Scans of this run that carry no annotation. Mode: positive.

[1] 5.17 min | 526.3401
526.3407 100
523.5975 10
133.0829 9
524.3472 8
523.3995 7
523.2914 7
235.1309 6
524.3806 6
211.1375 6
523.3544 6
254.1525 5
524.4169 5
524.6140 5
282.2787 5
90.0571 5
431.2946 5
283.2653 5
509.3958 5
233.1162 4
89.0558 4
131.0757 4
417.2405 4

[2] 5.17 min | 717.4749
717.4747 100
311.2973 16
715.4772 12
714.2312 8
133.0829 7
715.2916 7
80.0484 6
715.4110 6
166.0908 5
714.0267 5
714.5982 5
714.4660 5
365.1403 4
699.8100 4
337.1057 4
405.2660 4
367.3728 4
713.8129 4
131.0660 4
409.2111 4
715.7372 4
715.5345 4

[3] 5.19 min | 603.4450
603.4432 100
313.1799 6
601.3792 5
601.4290 4
281.2440 2
600.9221 2
600.3788 2
133.0824 1
425.3459 1
600.4277 1
124.0762 1
263.2376 1
331.1926 1
89.0533 1
286.2745 1
287.1590 1
293.2088 1
166.0916 1
209.1166 1
363.2919 1
395.2642 1
551.0741 1

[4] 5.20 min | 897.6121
897.6120 100
895.5599 3
465.3341 3
464.3283 3
893.5853 2
893.6597 2
177.1116 2
893.5141 2
894.6036 1
894.6737 1
895.6517 1
452.3315 1
221.1420 1
453.2990 1
133.0815 1
728.9152 1
442.3489 1
457.3004 1
184.1414 1
515.2559 1
853.7546 1
895.3520 1

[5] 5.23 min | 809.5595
809.5591 100
452.3346 10
369.2976 5
449.3101 5
449.2459 3
453.3400 3
806.5441 2
447.3058 2
184.0717 2
370.3005 2
805.6057 1
807.4988 1
806.6157 1
805.4925 1
806.4942 1
450.2575 1
788.5701 1
765.7189 1
445.2302 1
221.1221 1
450.3063 1
451.2994 1

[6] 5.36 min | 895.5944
895.5978 100
891.5510 4
893.5697 4
891.6181 3
283.2631 2
515.2645 2
892.5851 2
893.5001 2
892.3821 2
893.7932 2
668.9322 2
124.0858 1
685.4459 1
249.1620 1
722.3807 1
893.8928 1
893.0197 1
416.3470 1
567.2410 1
887.7844 1
359.1509 1
478.3437 1

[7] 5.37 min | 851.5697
851.5687 100
848.5856 8
849.5776 4
849.0725 3
849.5253 3
847.6183 2
283.2651 2
849.4679 1
281.2422 1
849.0029 1
133.0809 1
284.2649 1
337.3089 1
177.1116 1
847.7578 1
850.0110 1
849.2479 1
847.5015 1
435.2698 1
399.2585 1
635.4735 1
589.4728 1

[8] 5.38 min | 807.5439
807.5433 100
805.5615 4
804.5618 4
805.0203 3
805.5099 3
803.5527 2
466.3568 2
337.1037 2
283.2626 1
284.2657 1
365.1367 1
89.0553 1
803.4853 1
805.2651 1
184.0645 1
353.2216 1
367.1384 1
491.3450 1
117.0545 1
646.5255 1
506.3958 1
803.8912 1

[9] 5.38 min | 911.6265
911.6272 100
909.5251 3
907.6570 3
909.1294 3
907.5777 2
909.6183 2
908.5574 2
466.3495 2
227.1263 1
908.6036 1
341.3229 1
497.3698 1
908.0291 1
514.3613 1
907.3275 1
803.1542 1
496.3512 1
559.2915 1
548.3475 1
410.2134 1
908.6901 1
909.4353 1

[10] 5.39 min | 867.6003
867.5996 100
863.6389 2
551.3221 2
863.5682 2
559.2926 2
864.5965 1
865.5565 1
864.5541 1
487.3049 1
177.1096 1
864.0173 1
133.0827 1
865.6259 1
557.8812 1
465.2756 1
783.0117 1
815.4498 1

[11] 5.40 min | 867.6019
867.6003 100
551.3146 4
863.6475 2
559.2908 2
552.3289 1
864.6138 1
864.5202 1
865.5902 1
863.5551 1
865.4904 1
846.6238 1
450.3117 1
865.5526 1
358.2840 1
523.3412 1
647.3745 1
864.9020 1
507.3051 1
821.2723 1

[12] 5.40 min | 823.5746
823.5745 100
819.5428 2
819.6229 2
820.5643 1
821.5056 1
821.5512 1
820.5050 1

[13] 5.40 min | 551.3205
551.3220 100
549.3026 10
549.3780 7
477.2456 7
548.5002 4
449.2624 4
451.2662 3
300.2876 3
133.0859 2
548.5873 2
298.1433 2
313.1920 2
495.2527 2
297.2794 2
177.1102 2
306.1288 2
379.2849 2
414.3214 2
548.4537 2
548.2944 2
231.0653 1
548.5425 1

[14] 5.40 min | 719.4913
719.4908 100
716.4660 3
717.4749 3
716.5303 1
716.9550 1
717.4241 1
133.0820 1
337.1025 1
163.0736 1
311.2904 1
715.5060 1
715.4818 1
701.4030 1
716.4011 1
303.1826 1
284.2678 1
717.9800 1
435.3103 1

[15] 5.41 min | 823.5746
823.5747 100
819.6019 1
821.5432 1
820.5682 1
820.6098 1
821.6234 1
819.5446 1
820.5235 1
284.3266 1
177.1110 1
513.3527 1

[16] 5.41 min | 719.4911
719.4928 100
716.4551 12
716.9647 10
717.4675 10
443.2654 2
717.9653 2
283.1706 2
177.1105 2
188.1008 1
635.8809 1
557.5657 1
392.3343 1
281.1456 1
708.3965 1
477.3260 1
642.4706 1
521.3695 1
228.8125 1
337.1045 1
205.1450 1
265.7135 1
505.3137 1

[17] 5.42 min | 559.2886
559.2888 100
557.3863 7
283.1811 2
326.0385 2
479.4039 2
87.0372 2
133.0798 2
541.4073 2
95.0497 2
237.1448 2
421.9946 2
321.2395 1
109.1010 1
556.3665 1
328.2679 1
463.2469 1
88.0419 1
197.2283 1
424.3550 1
443.2482 1
304.2533 1
359.2907 1

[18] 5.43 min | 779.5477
779.5492 100
776.6097 1
776.5760 1
777.5467 1
775.5477 1
777.4734 1
777.5125 1
465.3277 1
776.4785 1
775.4450 1
466.3541 1
776.5328 1
265.1665 1

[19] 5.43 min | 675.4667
675.4650 100
365.1348 17
673.4791 15
672.4339 14
337.1057 9
672.9352 9
366.1389 4
349.1897 3
672.5048 3
293.2074 2
347.2108 2
131.0837 2
530.2579 2
307.7001 2
168.1009 2
538.8365 2
598.2834 2
125.0767 2
144.0756 2
237.1792 2
399.2174 2
254.1090 2

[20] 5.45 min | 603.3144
603.3155 100
601.4147 1
186.1218 1
483.3702 1
157.1002 1
117.0893 1
583.3375 1

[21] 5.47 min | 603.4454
603.4454 100
603.3157 13

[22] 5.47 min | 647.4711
647.4711 100
337.1044 3
645.4387 1
644.4695 1

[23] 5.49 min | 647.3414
647.3409 100
337.1034 9
645.4285 2
527.3949 1
338.1069 1
117.0851 1
133.0835 1
567.4466 1
567.3994 1
391.2989 1
305.1904 1
645.3500 1
644.5902 1
175.0930 1
644.4281 1
155.0997 1

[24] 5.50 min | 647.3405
647.3406 100
337.1031 5
527.3916 3
645.4394 1
643.8439 1
528.4046 1
645.5098 1
133.0840 1
568.4577 1

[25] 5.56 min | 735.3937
735.3943 100
615.4413 3
731.5190 2
733.5104 2
337.1007 1
656.5038 1
616.4504 1
733.4615 1
732.4817 1
655.4961 1
732.5248 1
283.2612 1
634.4658 1
133.0782 1
261.1041 1
733.4012 1
302.2829 1
657.5051 1
177.0996 1

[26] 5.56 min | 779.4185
779.4201 100
777.5327 8
678.4839 4
775.5430 3
337.1045 3
659.4652 2
273.1909 2
660.4643 2
776.5631 2
177.1101 2
679.4875 1
677.4863 1
776.4853 1
309.2779 1
89.0559 1
467.3030 1
777.4293 1
340.2881 1
297.1317 1
582.3573 1
680.4954 1
700.5434 1

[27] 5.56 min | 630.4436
233.1727 100
186.1244 91
117.0871 84
215.1422 81
273.1872 76
627.4388 71
175.1297 67
628.4182 57
505.3327 46
115.0746 44
443.3515 41
389.2531 39
81.0255 38
244.1654 33
157.0998 32
331.2242 31
137.1055 30
206.1365 30
185.1211 29
329.2047 28
447.2961 28
99.0778 27

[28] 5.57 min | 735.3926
735.3918 100
733.5042 6
732.5310 3
615.4468 3
733.5678 2
634.4534 2
731.5227 2
616.4556 1
391.2992 1
731.4353 1
291.2294 1
365.1369 1
635.4567 1
655.4949 1
85.0954 1
710.2146 1
89.0564 1
338.1255 1
147.0964 1
732.4531 1
207.1001 1
233.1754 1

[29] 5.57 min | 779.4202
779.4197 100
777.5317 5
776.5509 4
775.5339 3
659.4645 3
679.4881 3
678.4825 2
660.4770 2
337.1076 2
777.4353 2
776.5092 2
273.1832 1
409.2804 1
99.0773 1
777.2232 1
365.1395 1
525.3379 1
133.0859 1
344.2162 1
465.3322 1
153.0894 1
253.1599 1

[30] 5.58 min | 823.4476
823.4457 100
821.5746 7
820.5737 6
819.5798 5
722.5211 4
819.5272 3
821.4902 3
480.3553 2
117.0907 2
703.5260 2
509.3242 2
177.1125 1
479.2832 1
178.1068 1
251.1126 1
113.1260 1
455.3276 1
737.4799 1
819.7610 1
245.1018 1
305.1809 1
821.8867 1

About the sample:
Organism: Homo sapiens
Acquired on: maXis
Study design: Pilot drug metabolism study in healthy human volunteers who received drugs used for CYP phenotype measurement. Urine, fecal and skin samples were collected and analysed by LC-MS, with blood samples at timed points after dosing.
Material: skin
Clinical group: healthy
Title: DrugMetabolism
Accession: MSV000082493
